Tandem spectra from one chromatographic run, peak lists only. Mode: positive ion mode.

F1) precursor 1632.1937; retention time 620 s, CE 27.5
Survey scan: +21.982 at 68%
m/z|abundance [%]
184.0739|100.0
185.0769|4.2
673.5215|7.3
674.5228|4.7

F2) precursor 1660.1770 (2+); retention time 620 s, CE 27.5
m/z|abundance [%]
502.3037|4.7
611.5052|12.5
613.4946|4.9
651.5430|7.1
652.5394|8.5
673.5190|100.0
674.5207|49.0
675.5234|8.3
698.1166|5.2
735.4980|12.5
749.0165|5.5
794.5754|8.9
797.5118|47.8
798.5129|30.5
834.6064|6.0
856.5880|54.5
857.5837|33.2
858.6005|7.0
897.5029|6.8
1035.7582|6.1
1517.4688|5.2
3040.4666|6.2

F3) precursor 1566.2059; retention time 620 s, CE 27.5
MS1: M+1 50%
m/z|abundance [%]
184.0739|100.0

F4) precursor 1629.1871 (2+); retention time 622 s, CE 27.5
m/z|abundance [%]
311.1566|6.5
573.4880|10.8
611.5025|18.4
649.5211|11.4
651.5411|13.0
673.5185|100.0
674.5193|49.4
697.4786|15.5
735.5004|16.0
756.5535|13.6
774.5071|8.1
794.5895|28.4
795.6060|25.7
797.5080|57.7
798.5193|15.9
834.6047|29.1
835.6069|11.9
856.5855|53.9
857.5908|29.7
1361.0148|10.5
2007.8977|9.6
2862.4199|11.2

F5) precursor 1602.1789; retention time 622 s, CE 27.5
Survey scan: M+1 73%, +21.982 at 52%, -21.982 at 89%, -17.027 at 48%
m/z|abundance [%]
146.9821|5.2
184.0739|100.0
673.5183|4.8
674.5204|4.8

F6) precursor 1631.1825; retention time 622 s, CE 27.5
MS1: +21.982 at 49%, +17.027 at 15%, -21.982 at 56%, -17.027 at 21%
m/z|abundance [%]
146.9814|8.4
184.0739|100.0
185.0768|7.6
198.0895|4.9
673.5219|14.5
674.5224|9.8
797.5156|5.2
798.5226|6.1

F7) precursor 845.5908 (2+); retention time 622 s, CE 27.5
m/z|abundance [%]
128.1974|8.9
150.6863|9.7
165.7638|11.7
184.0739|100.0
249.8567|12.0
281.3821|12.4
301.2670|12.4
309.2792|27.9
467.5884|15.1
649.2797|20.6
662.5277|22.0

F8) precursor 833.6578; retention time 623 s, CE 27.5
m/z|abundance [%]
86.0968|5.2
91.9522|4.2
184.0740|100.0

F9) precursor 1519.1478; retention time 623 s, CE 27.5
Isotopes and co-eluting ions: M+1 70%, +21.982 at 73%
m/z|abundance [%]
184.0739|100.0
216.1116|4.3
221.0047|4.1
350.4196|4.7
693.5345|5.6
1051.9803|4.6
1088.9867|5.1
1325.2084|4.9
1353.5795|5.5

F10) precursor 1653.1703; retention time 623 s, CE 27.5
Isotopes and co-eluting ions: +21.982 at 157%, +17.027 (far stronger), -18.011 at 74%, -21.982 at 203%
m/z|abundance [%]
114.5511|6.2
143.4823|7.8
146.9815|33.2
184.0733|23.9
222.3205|10.4
228.2099|10.0
296.6097|9.8
604.4354|12.9
605.8157|11.7
673.5190|100.0
674.5239|25.5
797.5151|44.4
856.5910|21.6

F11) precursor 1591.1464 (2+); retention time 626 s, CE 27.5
m/z|abundance [%]
551.5059|19.3
552.5131|9.6
573.4867|47.8
574.4935|21.1
651.5362|9.0
673.5190|100.0
674.5220|61.4
697.4808|48.9
698.4845|27.3
756.5541|69.9
757.5567|43.5
782.5742|5.3
797.5108|73.1
798.5139|46.4
856.5859|57.9
857.5875|41.1

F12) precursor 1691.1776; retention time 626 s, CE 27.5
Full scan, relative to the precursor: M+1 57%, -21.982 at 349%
m/z|abundance [%]
146.9822|22.6
198.0898|4.6
651.5353|8.8
652.5438|4.8
673.5184|100.0
674.5219|51.4
797.5104|31.6
798.5164|17.8
856.5828|16.1
857.5872|11.2

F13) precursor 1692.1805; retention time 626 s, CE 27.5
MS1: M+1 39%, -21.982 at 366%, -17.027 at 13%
m/z|abundance [%]
146.9821|28.4
198.0894|4.8
651.5392|9.6
652.5461|8.1
673.5186|100.0
674.5212|98.6
675.5291|26.2
797.5118|30.1
798.5148|35.0
799.5219|10.3
856.5874|12.6
857.5872|20.7
858.5986|8.1

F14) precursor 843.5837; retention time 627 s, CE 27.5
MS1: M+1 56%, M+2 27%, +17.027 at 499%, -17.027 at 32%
m/z|abundance [%]
91.9523|100.0
146.9823|24.8
147.1240|16.6
184.0727|16.1
192.0979|15.5
366.6554|18.3
423.9442|16.1
603.4595|16.7

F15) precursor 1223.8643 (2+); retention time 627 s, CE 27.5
m/z|abundance [%]
551.5066|9.6
573.4840|19.4
651.5366|6.9
673.5186|100.0
674.5261|21.2
697.4825|15.1
756.5535|21.0
757.5577|6.5
797.5124|42.6
798.5197|18.7
799.5039|4.2
856.5886|30.6
857.5876|11.5
2286.2878|6.0

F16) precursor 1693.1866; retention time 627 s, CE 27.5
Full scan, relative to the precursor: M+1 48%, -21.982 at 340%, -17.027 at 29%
m/z|abundance [%]
146.9819|33.8
171.7957|6.1
178.0258|5.5
184.0735|10.9
218.2014|6.5
254.2364|6.6
331.8157|7.0
445.9799|8.2
599.5045|12.4
627.8619|9.8
653.5417|11.6
673.5200|80.1
674.5222|100.0
675.5272|44.7
742.4531|8.9
767.1215|10.7
797.5090|19.0
798.5173|39.7
799.5247|20.1
856.5884|14.1
857.5970|14.7
1091.5387|11.8

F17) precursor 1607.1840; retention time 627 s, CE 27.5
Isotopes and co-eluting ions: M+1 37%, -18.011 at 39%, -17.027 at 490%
m/z|abundance [%]
146.9818|11.3
184.0739|100.0
185.0768|7.8
673.5192|8.1
674.5226|6.9
783.5886|4.0

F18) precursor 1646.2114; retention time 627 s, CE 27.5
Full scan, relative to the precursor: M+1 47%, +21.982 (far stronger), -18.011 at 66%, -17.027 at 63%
m/z|abundance [%]
146.9821|6.2
184.0739|100.0
185.0768|7.3
673.5201|8.7

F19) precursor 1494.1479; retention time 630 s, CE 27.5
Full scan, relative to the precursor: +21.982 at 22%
m/z|abundance [%]
184.0740|100.0
185.0774|5.7

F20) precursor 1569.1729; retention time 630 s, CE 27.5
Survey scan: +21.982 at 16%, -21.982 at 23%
m/z|abundance [%]
184.0740|100.0

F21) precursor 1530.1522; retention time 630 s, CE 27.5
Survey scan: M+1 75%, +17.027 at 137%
m/z|abundance [%]
125.0003|4.0
146.9822|40.9
184.0739|100.0
198.0898|6.0
551.5021|4.8
573.4818|5.9
577.5190|10.2
578.5220|4.6
599.5046|23.6
600.5062|8.4
697.4781|5.3
723.4942|15.3
724.4959|5.6
756.5469|5.4
782.5710|14.5
783.5729|9.4

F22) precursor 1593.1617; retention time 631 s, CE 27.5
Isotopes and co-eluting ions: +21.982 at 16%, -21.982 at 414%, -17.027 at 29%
m/z|abundance [%]
146.9821|24.0
184.0739|100.0
198.0896|4.8
577.5213|6.9
599.5020|12.2
600.5090|8.8
649.5175|16.5
650.5232|10.1
674.5214|4.0
723.5032|7.4
724.5073|4.3
782.5723|10.2
783.5768|5.1
833.5858|4.2

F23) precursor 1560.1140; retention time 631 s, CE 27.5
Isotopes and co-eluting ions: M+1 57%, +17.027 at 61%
m/z|abundance [%]
146.9818|8.5
184.0739|100.0
185.0777|5.4
599.5059|4.1
724.4952|4.6
783.5801|4.7
1468.9822|4.4
1497.1399|4.2

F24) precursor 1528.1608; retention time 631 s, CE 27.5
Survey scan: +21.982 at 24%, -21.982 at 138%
m/z|abundance [%]
146.9822|9.9
184.0739|100.0
599.4994|4.6
600.5092|4.4
782.5552|4.2

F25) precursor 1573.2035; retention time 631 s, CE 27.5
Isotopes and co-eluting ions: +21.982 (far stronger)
m/z|abundance [%]
146.9819|7.3
184.0740|100.0
185.0772|15.9
186.0786|4.5
599.5026|7.1
600.5070|4.2
782.5703|5.5

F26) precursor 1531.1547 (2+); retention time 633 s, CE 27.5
m/z|abundance [%]
478.3316|8.1
504.3459|23.6
577.5210|24.8
578.5284|8.2
599.5034|67.7
600.5070|28.1
601.5094|5.1
723.4957|59.4
724.5006|31.2
725.5107|4.6
760.5876|43.2
761.5906|20.6
772.5866|5.3
782.5688|100.0
783.5712|47.2
784.5776|8.7
1151.3649|4.4
1151.8625|6.2
1152.3641|5.1
1520.1729|4.7
1521.1666|5.4
1543.1438|4.6

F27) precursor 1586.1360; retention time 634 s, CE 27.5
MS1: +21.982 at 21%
m/z|abundance [%]
184.0739|100.0

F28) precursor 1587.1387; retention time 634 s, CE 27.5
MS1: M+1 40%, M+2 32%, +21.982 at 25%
m/z|abundance [%]
184.0739|100.0
185.0777|6.8

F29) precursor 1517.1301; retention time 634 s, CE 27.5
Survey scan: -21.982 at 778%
m/z|abundance [%]
125.0015|7.8
146.9821|100.0
184.0742|64.2
198.0891|11.0
551.5026|16.6
573.4851|20.7
574.4858|13.4
577.5175|10.0
578.5119|6.6
599.5020|33.5
600.5037|20.0
621.8275|6.1
697.4787|13.8
698.4775|11.2
723.4982|12.5
724.4963|17.6
756.5522|14.0
757.5504|16.3
782.5603|15.0
783.5710|23.4
1088.3344|6.2
1131.1967|7.5

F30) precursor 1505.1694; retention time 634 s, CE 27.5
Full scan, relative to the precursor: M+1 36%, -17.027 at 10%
m/z|abundance [%]
184.0739|100.0
185.0777|5.4

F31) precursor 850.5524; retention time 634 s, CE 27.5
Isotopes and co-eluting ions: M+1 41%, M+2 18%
m/z|abundance [%]
86.0965|28.4
91.9517|30.7
146.9821|100.0
184.0743|13.9
504.3469|4.8
566.3252|4.7
577.5208|23.7
599.5027|58.8
723.4976|29.5
782.5714|24.5

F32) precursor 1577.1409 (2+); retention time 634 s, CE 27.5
m/z|abundance [%]
420.5773|5.3
421.5919|5.4
507.1541|6.9
577.5223|18.9
578.5177|6.0
599.5033|65.5
600.5079|22.2
723.5010|59.0
724.5029|22.0
782.5709|100.0
783.5722|43.4
1052.5454|7.5
1543.1385|9.3
1987.7888|8.2
2444.3826|8.4

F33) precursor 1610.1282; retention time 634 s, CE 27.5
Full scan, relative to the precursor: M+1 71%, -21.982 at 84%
m/z|abundance [%]
146.9824|57.9
154.7971|7.8
169.2979|8.0
184.0741|35.5
206.7902|8.9
213.6589|9.0
290.5348|10.5
291.9081|11.1
305.0964|10.6
371.9991|10.3
577.5241|36.7
599.5027|100.0
600.5098|16.9
723.4945|81.8
782.5674|83.5

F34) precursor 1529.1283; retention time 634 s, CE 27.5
m/z|abundance [%]
146.9823|18.1
184.0738|100.0
185.0776|4.9
573.4851|5.3
599.5040|17.1
723.4921|12.6
782.5613|10.3

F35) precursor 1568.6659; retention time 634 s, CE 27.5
m/z|abundance [%]
146.9821|27.0
184.0738|100.0
198.0894|7.1
577.5204|10.0
599.5022|27.0
600.5034|7.9
625.5180|11.6
673.5222|5.1
723.4935|11.6
724.5020|4.7
749.5108|7.0
782.5688|15.4
808.5851|8.4

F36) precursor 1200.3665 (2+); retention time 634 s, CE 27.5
m/z|abundance [%]
239.2356|14.7
474.6181|13.0
482.2402|13.2
572.1540|15.6
577.5248|24.3
599.5018|100.0
600.5088|47.8
673.5212|87.8
674.5258|48.1
723.4968|49.2
724.5009|34.8
782.5739|64.7
783.5707|60.8
797.5143|33.4
798.5088|20.8
856.5853|26.5
857.5838|18.0
1473.0403|15.6
1564.4280|18.4
1600.0524|18.0
1708.8508|17.8
1767.1283|16.8

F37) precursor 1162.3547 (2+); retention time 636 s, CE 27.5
m/z|abundance [%]
467.2550|5.4
577.5200|34.3
578.5233|6.3
599.5026|100.0
600.5061|27.8
723.4957|79.1
724.5002|22.3
782.5692|90.6
783.5718|30.5

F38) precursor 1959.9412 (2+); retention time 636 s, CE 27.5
m/z|abundance [%]
577.5178|17.1
578.5249|5.5
599.5031|63.9
600.5055|18.2
673.5227|25.3
674.5215|7.0
723.4968|58.6
724.5001|19.6
782.4241|4.7
782.5685|100.0
783.5739|36.2
784.5741|8.0
797.5068|18.0
856.5856|17.5
857.5943|8.0
1542.1373|6.9
1543.1425|4.5
2274.9312|4.2
3417.3533|4.7

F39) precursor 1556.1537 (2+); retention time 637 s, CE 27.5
m/z|abundance [%]
467.2537|5.7
577.5240|25.4
578.5295|9.9
599.5023|80.9
600.5093|33.3
603.5393|5.9
625.5216|27.4
626.5225|11.1
723.4970|63.9
724.5007|29.2
749.5072|19.5
750.5160|11.4
782.5702|100.0
783.5712|46.0
784.5784|9.6
808.5816|28.5
809.5883|12.1
1160.5686|5.3
2647.2236|5.7
2673.7466|6.3
2996.8831|6.7
2998.0034|5.9

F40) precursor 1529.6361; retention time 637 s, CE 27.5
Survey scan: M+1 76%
m/z|abundance [%]
146.9822|28.9
184.0738|100.0
573.4886|6.8
577.5193|4.3
599.5024|18.4
600.5060|5.7
723.4982|10.9
724.4951|5.0
782.5671|15.9
1369.5554|4.1

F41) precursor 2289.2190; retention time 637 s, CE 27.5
m/z|abundance [%]
160.8127|6.3
167.5789|6.0
177.4844|7.3
177.8012|7.1
184.0739|100.0
198.0897|12.9
341.8792|8.8
365.6281|9.2
434.5442|10.4
485.8615|10.2
577.5206|34.0
599.5027|83.0
600.5068|20.2
694.5043|11.4
723.4901|61.3
782.5687|73.6
783.5754|27.7
1018.7356|14.1

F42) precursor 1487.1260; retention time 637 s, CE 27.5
m/z|abundance [%]
125.0007|4.7
184.0739|100.0
185.0769|6.4

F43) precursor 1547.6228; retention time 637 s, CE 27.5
m/z|abundance [%]
184.0739|100.0
185.0774|6.1

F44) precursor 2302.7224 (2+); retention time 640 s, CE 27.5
m/z|abundance [%]
577.5217|11.1
599.5030|46.6
600.5062|8.0
723.4956|52.9
724.4977|11.3
774.6015|4.6
782.5694|100.0
783.5728|21.6
1542.1444|9.9
1543.1544|6.5

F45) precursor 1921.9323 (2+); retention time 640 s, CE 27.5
m/z|abundance [%]
577.5212|18.3
578.5254|4.7
599.5031|61.6
600.5056|15.6
723.4957|60.2
724.4997|16.8
774.6031|4.1
782.5697|100.0
783.5720|29.5
1542.1570|6.3
1543.1487|5.2

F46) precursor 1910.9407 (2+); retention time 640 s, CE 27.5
m/z|abundance [%]
577.5212|11.5
599.5034|56.2
600.5048|19.1
723.4951|48.7
724.5011|16.2
760.5892|29.7
761.5875|10.1
774.5991|6.8
782.4213|4.3
782.5690|100.0
783.5730|32.9
784.5768|4.7
1520.1754|9.1
1521.1626|4.5
1542.1423|8.5
1543.1550|5.8

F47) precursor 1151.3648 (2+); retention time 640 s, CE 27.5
m/z|abundance [%]
184.0740|100.0
185.0775|6.5
219.8630|5.8
392.5000|6.3
416.6768|5.9
436.2358|6.5
504.3448|7.7
507.7552|8.1
577.5232|11.8
599.5039|24.2
600.5048|7.3
723.4970|18.5
782.5704|24.1
783.5741|13.7
2039.6523|7.9

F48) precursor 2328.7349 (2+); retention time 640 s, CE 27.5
m/z|abundance [%]
577.5211|15.4
599.5023|54.0
600.5049|11.7
625.5200|16.7
626.5209|4.7
723.4949|53.6
723.6081|4.9
724.4977|14.2
749.5118|21.0
782.4250|4.7
782.5685|100.0
783.5728|38.6
784.5729|6.4
808.5855|40.8
809.5890|7.0
1543.1613|5.7
1568.1658|8.9

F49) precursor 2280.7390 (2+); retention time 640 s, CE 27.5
m/z|abundance [%]
599.4968|6.5
723.4952|7.2
760.5875|100.0
761.5927|23.2
774.6138|8.8
782.5747|16.4
1520.1619|22.1
1521.1536|16.5
1522.1652|7.9
2357.8840|7.8

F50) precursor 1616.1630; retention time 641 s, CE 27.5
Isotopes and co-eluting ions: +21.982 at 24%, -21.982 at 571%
m/z|abundance [%]
146.9823|78.5
184.0743|22.4
247.1427|11.9
507.4908|24.5
507.5657|24.2
577.5211|22.1
599.5037|70.6
600.5119|36.7
673.5199|100.0
674.5278|57.0
723.4915|25.6
782.5832|33.5
797.5124|26.9
798.5249|22.4
856.5860|26.7
857.6012|18.3
921.1053|20.8
1156.1630|18.1
1198.3446|22.5
1353.7250|19.9
1600.0831|17.7
1600.6045|31.9

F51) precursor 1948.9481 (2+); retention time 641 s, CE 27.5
m/z|abundance [%]
577.5167|15.8
578.5267|7.5
599.5022|56.7
600.5044|25.3
625.5165|22.4
626.5198|6.9
649.5201|7.9
723.4966|52.1
724.4994|20.2
725.4913|4.6
749.5109|21.6
750.5128|8.5
760.5913|4.9
774.6105|6.7
782.5699|100.0
783.5743|41.2
784.5762|7.1
808.5817|33.7
809.5927|9.3
832.5798|6.2
1542.1359|5.7
3862.6104|4.5

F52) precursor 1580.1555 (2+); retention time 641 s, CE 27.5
m/z|abundance [%]
241.2866|6.8
245.2710|7.7
331.2220|8.5
577.5219|18.4
599.5028|84.8
600.5099|33.8
625.5142|11.7
637.5188|13.1
658.9969|10.4
673.5168|35.8
674.5210|21.2
723.4962|85.0
724.5002|31.0
782.5696|100.0
783.5762|37.0
797.5126|12.0
820.5992|17.1
856.5994|19.0
2266.4995|13.4

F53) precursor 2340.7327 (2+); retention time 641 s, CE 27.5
m/z|abundance [%]
577.5226|14.2
578.5347|7.0
599.5034|49.2
600.5071|19.1
625.5189|6.0
650.0086|5.7
673.5153|6.1
723.4950|43.1
724.5016|17.2
725.5087|6.3
749.5150|9.1
782.5696|100.0
783.5737|36.5
784.5660|5.9
808.5853|11.8
832.5782|6.6
845.9227|6.6
856.5874|10.9
1256.1469|5.9
1574.4456|7.1
1616.0359|6.8
4490.5879|10.8

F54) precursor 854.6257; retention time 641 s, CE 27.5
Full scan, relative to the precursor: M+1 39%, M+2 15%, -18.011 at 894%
m/z|abundance [%]
86.0967|4.1
91.9503|4.9
184.0739|100.0

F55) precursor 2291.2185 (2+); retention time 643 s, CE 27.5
m/z|abundance [%]
550.7523|49.5
782.5652|100.0
1337.5859|59.5
2141.1997|79.4
2886.9470|75.2

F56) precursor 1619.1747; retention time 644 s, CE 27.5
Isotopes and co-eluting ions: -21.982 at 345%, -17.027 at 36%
m/z|abundance [%]
146.9822|80.7
184.0740|100.0
198.0893|13.8
599.5036|14.2
600.5061|8.1
603.5377|11.1
604.5416|8.7
625.5187|44.3
626.5250|22.1
627.5369|8.0
649.5184|94.5
650.5212|67.8
651.5278|9.6
749.5159|25.8
750.5165|18.4
773.5111|39.2
774.5109|22.4
782.5783|8.0
808.5812|19.8
809.5922|13.1
832.5836|23.4
833.5937|21.6

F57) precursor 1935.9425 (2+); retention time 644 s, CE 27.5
m/z|abundance [%]
354.5741|7.9
496.7432|9.4
577.5231|16.3
599.5020|68.8
600.5107|19.3
625.5139|12.2
649.5234|10.8
653.6330|9.0
723.4918|62.0
724.5005|10.5
737.8292|9.8
749.5146|12.5
760.5861|14.3
782.1033|8.8
782.5712|100.0
783.5746|38.5
808.5842|24.0
1917.2858|11.8
2692.1104|13.5

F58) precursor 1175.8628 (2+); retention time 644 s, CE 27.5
m/z|abundance [%]
184.0744|10.9
283.3933|9.5
291.8748|8.4
291.9122|7.6
577.5231|36.9
599.5029|87.0
600.5087|40.7
603.5369|15.5
616.0212|12.0
625.5196|60.6
626.5167|16.2
723.4961|77.8
724.5048|16.5
749.5173|27.4
750.5190|15.0
782.5688|100.0
783.5735|34.4
808.5816|48.1
809.5930|11.1
820.7446|11.1
914.2834|15.9
1521.0745|13.2

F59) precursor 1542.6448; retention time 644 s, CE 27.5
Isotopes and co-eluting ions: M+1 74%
m/z|abundance [%]
146.9822|85.8
184.0739|31.2
198.0891|11.9
577.5221|32.2
599.5031|100.0
600.5054|12.1
723.4944|58.2
724.4958|7.6
782.5684|59.3
783.5685|8.3

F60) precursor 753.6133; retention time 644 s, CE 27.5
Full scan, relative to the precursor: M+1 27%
m/z|abundance [%]
184.0740|100.0

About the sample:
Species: Mus musculus
Mass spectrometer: Thermo Q Exactive Orbitrap
Sample: medium: control diet; material: blood plasma; treatment: vehicle; sample source: Plasma; chromatography: Reversed phase; Thermo Acclaim C30 (150 x 2.1mm,3um); diet: ctrl
Project: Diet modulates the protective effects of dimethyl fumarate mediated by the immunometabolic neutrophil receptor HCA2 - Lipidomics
